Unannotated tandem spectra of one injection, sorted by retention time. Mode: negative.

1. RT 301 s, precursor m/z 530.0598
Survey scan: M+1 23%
m/e  intensity %
366.043  12
285.049  4
284.049  100
202.048  35
59.014  45

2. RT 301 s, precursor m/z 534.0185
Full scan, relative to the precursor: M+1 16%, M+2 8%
m/e  intensity %
370.017  4
366.043  3
288.023  7
284.049  22
206.010  100
202.044  6
141.013  17
124.004  77
79.957  3
59.011  4

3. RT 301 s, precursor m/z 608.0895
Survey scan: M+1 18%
m/e  intensity %
362.081  23
305.019  9
280.977  5
280.078  29
223.018  9
206.014  5
199.077  2
198.980  2
198.073  100
141.019  37
124.006  9
116.970  4
116.071  5

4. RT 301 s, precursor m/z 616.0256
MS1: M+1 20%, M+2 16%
m/e  intensity %
452.002  2
370.019  19
362.081  8
305.014  5
288.011  35
280.984  5
280.082  9
280.068  9
223.014  7
206.010  100
198.073  36
141.014  36
124.004  19
116.069  6
59.018  2

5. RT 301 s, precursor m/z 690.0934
m/e  intensity %
526.954  3
526.087  3
444.967  3
444.078  34
387.028  14
363.087  3
362.977  4
362.075  82
305.019  54
288.006  4
280.981  12
280.073  63
223.018  27
206.010  14
199.077  3
198.075  100
141.018  65
116.973  4
116.074  4

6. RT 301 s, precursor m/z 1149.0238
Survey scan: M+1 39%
m/e  intensity %
1149.010  3
1068.010  2
1067.973  2
1067.022  21
986.074  2
986.017  8
985.006  100
904.004  4
903.003  54
821.986  3
821.962  2
820.996  45
739.999  2
738.983  14
656.991  9
649.002  2
633.040  3
633.026  5
574.988  3
566.987  3
551.034  19
492.978  3
469.029  18
387.022  19
305.026  15
223.024  3
141.013  2

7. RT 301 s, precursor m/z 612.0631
m/e  intensity %
492.987  3
449.061  3
448.055  12
367.060  5
367.044  3
366.051  99
285.050  3
284.054  100
283.976  3
203.056  3
202.046  11
202.024  3
141.016  5
118.974  3

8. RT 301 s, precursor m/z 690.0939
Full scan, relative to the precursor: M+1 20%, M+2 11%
m/e  intensity %
526.097  4
469.038  2
448.058  2
445.083  4
444.970  2
444.952  2
444.078  41
442.685  2
387.025  21
366.049  13
363.084  4
362.977  6
362.075  100
305.021  47
284.059  11
281.085  2
280.974  8
280.078  50
223.018  34
202.042  2
199.075  4
198.974  2
198.073  95
141.016  46
116.969  5
116.066  4
59.014  2

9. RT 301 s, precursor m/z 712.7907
m/e  intensity %
526.103  7
466.974  7
466.956  7
466.922  7
444.078  27
387.028  14
366.046  7
363.076  7
362.086  64
362.065  34
306.026  7
305.046  14
305.024  20
303.000  14
284.059  7
284.045  14
280.977  7
280.075  34
223.020  20
199.083  7
198.073  100
141.011  34
116.077  14

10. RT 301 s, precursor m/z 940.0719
m/e  intensity %
715.050  3
694.068  2
694.053  4
633.026  10
612.078  3
552.041  2
551.034  41
530.046  3
470.037  7
469.026  41
448.052  3
387.022  100
305.019  44
223.020  12
141.019  9

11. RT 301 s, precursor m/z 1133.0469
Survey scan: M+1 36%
m/e  intensity %
1125.078  16
1059.047  8
1044.047  8
1043.057  11
1043.025  15
977.010  8
961.058  21
961.032  16
895.036  8
894.994  8
879.041  13
813.035  8
813.007  11
798.060  5
797.052  13
797.029  31
731.013  8
716.050  5
716.035  8
715.031  43
649.020  5
648.995  8
634.030  5
633.029  75
567.024  8
552.044  5
551.021  70
485.008  5
484.977  5
470.043  5
469.023  100
388.035  5
387.028  56
305.021  37
223.020  13
141.018  11

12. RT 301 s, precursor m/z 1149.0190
m/e  intensity %
1068.005  2
1066.995  34
986.026  10
985.002  95
904.017  8
903.003  100
821.990  4
821.008  76
797.025  2
740.003  3
739.976  2
738.998  23
656.999  8
633.029  3
574.988  2
551.011  2
492.987  2
469.035  2
305.024  2

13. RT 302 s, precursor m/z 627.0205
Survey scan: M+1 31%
m/e  intensity %
463.044  6
381.058  6
381.011  25
366.062  12
299.017  70
298.074  6
217.007  100
141.018  12
118.969  6

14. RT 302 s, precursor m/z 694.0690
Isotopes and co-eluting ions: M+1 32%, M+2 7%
m/e  intensity %
574.982  2
530.049  12
449.055  7
448.058  61
410.978  2
380.995  2
367.066  5
367.049  2
366.051  100
305.019  5
299.009  10
285.052  2
284.049  41
283.030  5
282.978  5
223.026  2
223.014  2
217.005  2
216.995  7
202.044  2
141.019  10
118.968  2

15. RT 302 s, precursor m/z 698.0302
m/e  intensity %
534.006  3
530.049  3
452.032  7
452.011  20
448.043  3
387.014  3
370.014  45
366.054  10
365.976  3
305.024  24
305.006  3
288.018  53
284.059  3
284.045  5
223.016  9
207.011  3
206.010  100
141.019  20
124.007  13

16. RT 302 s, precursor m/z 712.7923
m/e  intensity %
548.965  40
466.940  20
452.017  40
451.996  20
387.020  20
384.988  20
370.014  80
367.049  20
305.036  20
305.024  40
302.995  20
288.004  100
223.008  20
206.008  100
141.011  20
124.860  20
124.002  40

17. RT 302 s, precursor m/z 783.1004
m/e  intensity %
701.100  40
641.062  27
619.086  53
597.070  66
575.113  40
559.065  27
551.024  40
537.082  81
537.056  27
537.014  27
516.086  27
515.081  66
493.103  76
469.047  27
469.017  66
456.107  27
455.081  95
455.003  66
433.073  27
411.098  66
388.021  13
387.028  100
374.020  13
373.992  40
373.004  92
370.008  13
305.019  80
292.000  13
291.002  66
288.016  13
223.014  13
209.996  13
209.004  13
142.017  13
141.018  53
127.001  27

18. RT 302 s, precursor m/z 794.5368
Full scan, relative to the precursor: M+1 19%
m/e  intensity %
710.017  25
641.069  25
630.963  100
619.117  25
560.059  25
551.028  25
548.971  25
537.073  25
515.084  25
469.029  25
466.959  25
462.999  25
456.080  25
455.081  50
454.997  25
411.086  25
387.017  25
373.012  25
372.996  25
305.031  25
305.011  50
291.004  50
141.021  50

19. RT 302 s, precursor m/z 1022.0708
m/e  intensity %
858.067  2
797.056  5
797.032  10
797.005  4
776.084  5
716.028  4
715.020  22
694.060  8
634.041  5
633.033  69
612.054  3
552.038  4
551.028  52
530.049  3
470.030  4
469.029  100
448.055  2
387.020  51
305.021  31
223.020  9
141.019  7

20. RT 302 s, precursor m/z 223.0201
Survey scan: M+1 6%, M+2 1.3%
m/e  intensity %
59.018  100

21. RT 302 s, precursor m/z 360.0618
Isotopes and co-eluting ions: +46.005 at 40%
m/e  intensity %
196.059  4
141.018  4
114.055  25
59.015  100

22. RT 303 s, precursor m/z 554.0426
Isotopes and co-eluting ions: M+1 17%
m/e  intensity %
390.013  3
328.979  3
308.027  9
307.029  8
306.018  6
305.023  5
226.027  8
225.022  8
224.031  8
223.022  41
196.055  14
144.022  8
143.990  8
143.022  48
142.019  54
141.018  100
114.054  6
61.021  3
59.011  3

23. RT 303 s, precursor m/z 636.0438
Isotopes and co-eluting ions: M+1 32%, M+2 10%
m/e  intensity %
387.025  15
308.022  3
307.024  2
306.016  3
305.023  59
224.026  3
223.018  39
142.021  4
141.016  100

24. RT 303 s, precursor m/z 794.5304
m/e  intensity %
712.948  7
630.980  7
630.945  15
548.971  22
548.952  15
492.990  15
469.029  7
467.010  7
466.934  7
411.987  7
410.984  100
387.017  7
345.001  7
328.986  80
246.978  29
141.014  7

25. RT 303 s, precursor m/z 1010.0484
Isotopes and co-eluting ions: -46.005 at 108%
m/e  intensity %
976.983  16
961.066  16
961.044  24
895.019  16
879.037  32
846.004  16
798.016  16
797.028  40
763.961  8
731.025  8
731.002  16
716.020  8
715.076  16
715.046  85
714.960  8
650.001  8
649.020  16
648.988  8
634.026  8
633.043  51
567.004  16
552.067  8
552.011  8
551.064  8
551.034  45
484.999  8
469.019  100
466.952  8
405.187  8
388.048  8
388.037  16
387.022  53
328.979  16
305.021  60
223.016  16
141.016  24

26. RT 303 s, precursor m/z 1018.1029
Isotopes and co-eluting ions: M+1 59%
m/e  intensity %
958.976  11
958.950  11
879.054  11
876.984  16
876.918  11
854.991  11
854.091  27
854.066  16
797.048  11
794.991  16
794.963  16
773.014  11
772.994  16
772.088  99
715.031  22
691.094  11
691.024  11
690.987  40
690.094  100
633.032  51
608.992  11
608.964  16
608.066  63
553.038  11
552.051  11
551.028  27
526.983  22
526.087  67
526.045  11
469.029  31
444.063  16
387.025  35
362.083  22
305.016  16
223.020  5
141.021  11

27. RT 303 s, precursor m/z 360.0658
m/e  intensity %
196.055  18
141.018  6
114.058  100
113.994  2
68.052  2
59.014  16

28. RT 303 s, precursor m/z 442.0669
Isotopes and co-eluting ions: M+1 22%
m/e  intensity %
196.057  100
141.014  27
114.057  55
113.991  2
59.013  9

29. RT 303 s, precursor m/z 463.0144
m/e  intensity %
298.995  2
218.000  4
217.003  100
202.046  4
197.054  2
196.057  65
173.010  4
141.016  12
114.054  26
59.013  6

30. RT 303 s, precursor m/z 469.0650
m/e  intensity %
223.018  9
141.024  100
59.014  26

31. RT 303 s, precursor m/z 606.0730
m/e  intensity %
360.054  4
278.059  5
223.018  7
196.055  17
141.016  100
59.014  7

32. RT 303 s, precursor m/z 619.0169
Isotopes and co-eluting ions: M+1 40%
m/e  intensity %
515.065  3
494.108  3
493.093  6
455.078  3
442.070  6
442.058  6
433.067  6
411.095  28
387.025  3
377.083  3
374.014  3
373.082  3
373.072  6
373.004  12
366.035  3
360.067  15
351.067  3
330.086  3
329.083  9
305.023  38
292.007  3
291.004  41
278.057  15
278.038  3
223.016  17
210.000  3
208.999  15
196.059  100
141.014  100
127.994  9
127.003  32
114.055  6
59.011  6

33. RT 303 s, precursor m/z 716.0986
m/e  intensity %
470.030  7
469.026  4
389.032  3
388.026  46
387.022  33
307.024  3
306.026  66
305.021  100
224.022  17
223.018  41
142.021  13
141.016  60

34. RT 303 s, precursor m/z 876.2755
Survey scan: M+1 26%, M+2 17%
m/e  intensity %
712.029  4
630.970  3
630.038  3
470.030  10
469.016  7
389.021  3
388.018  45
387.022  46
307.019  4
306.028  78
305.026  100
224.022  25
223.018  54
143.022  3
142.024  14
141.016  91

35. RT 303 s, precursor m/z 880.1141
m/e  intensity %
716.039  9
715.043  2
635.035  3
634.033  25
633.025  10
553.028  5
552.034  62
551.028  35
471.033  5
470.033  78
469.026  54
389.034  5
388.023  86
387.022  100
306.023  22
305.019  41
224.026  3
223.020  14
141.016  11

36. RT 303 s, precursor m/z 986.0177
m/e  intensity %
904.016  29
822.002  61
821.008  18
741.001  17
739.999  85
738.994  24
738.956  8
657.993  53
656.991  49
634.037  39
633.032  7
575.999  28
574.998  22
553.051  5
553.031  5
553.012  3
552.037  46
551.031  29
493.974  3
492.981  5
471.027  8
470.027  57
469.029  57
411.990  9
410.981  8
389.018  5
388.026  100
387.030  97
328.976  3
307.029  3
306.033  32
305.026  41
224.024  7
223.022  16
142.017  5
141.021  13

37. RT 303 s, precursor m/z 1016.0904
m/e  intensity %
934.064  5
879.066  5
879.041  6
852.084  26
822.010  5
797.048  6
797.024  6
771.085  6
770.083  59
739.999  5
739.980  6
715.039  19
689.086  5
688.068  100
688.028  6
634.044  5
633.029  33
607.055  3
606.079  54
575.996  3
552.024  8
551.028  43
525.062  5
524.068  85
471.039  3
470.030  6
469.029  52
442.067  18
389.015  3
388.029  6
387.022  36
360.059  6
306.028  3
305.019  22
223.020  8
141.019  10

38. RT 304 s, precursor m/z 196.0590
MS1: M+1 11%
m/e  intensity %
114.059  100
68.053  3
59.015  7

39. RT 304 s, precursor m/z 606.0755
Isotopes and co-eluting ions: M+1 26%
m/e  intensity %
442.067  3
360.062  23
305.019  11
278.059  23
223.018  21
196.059  100
141.015  52
114.059  10
59.014  3

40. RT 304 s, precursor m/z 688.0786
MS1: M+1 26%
m/e  intensity %
524.059  3
442.067  34
387.025  11
361.066  2
360.068  65
305.024  45
278.066  41
223.018  25
196.061  100
141.018  64
114.056  4

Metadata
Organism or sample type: Homo sapiens
Instrument: ABI Sciex 6600 TripleTOF
Preparation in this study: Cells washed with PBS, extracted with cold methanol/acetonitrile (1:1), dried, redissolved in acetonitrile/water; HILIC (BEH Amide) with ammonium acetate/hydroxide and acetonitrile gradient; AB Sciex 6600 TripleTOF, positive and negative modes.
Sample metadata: strain: PLC/PRF/5 (PLC) hepatocellular carcinoma cell line; genotype: circLARP2 knockout; material: Cultured cells; chromatography: HILIC; ACQUITY UPLC BEH Amide (100 x 2.1mm,1.7um)
Study: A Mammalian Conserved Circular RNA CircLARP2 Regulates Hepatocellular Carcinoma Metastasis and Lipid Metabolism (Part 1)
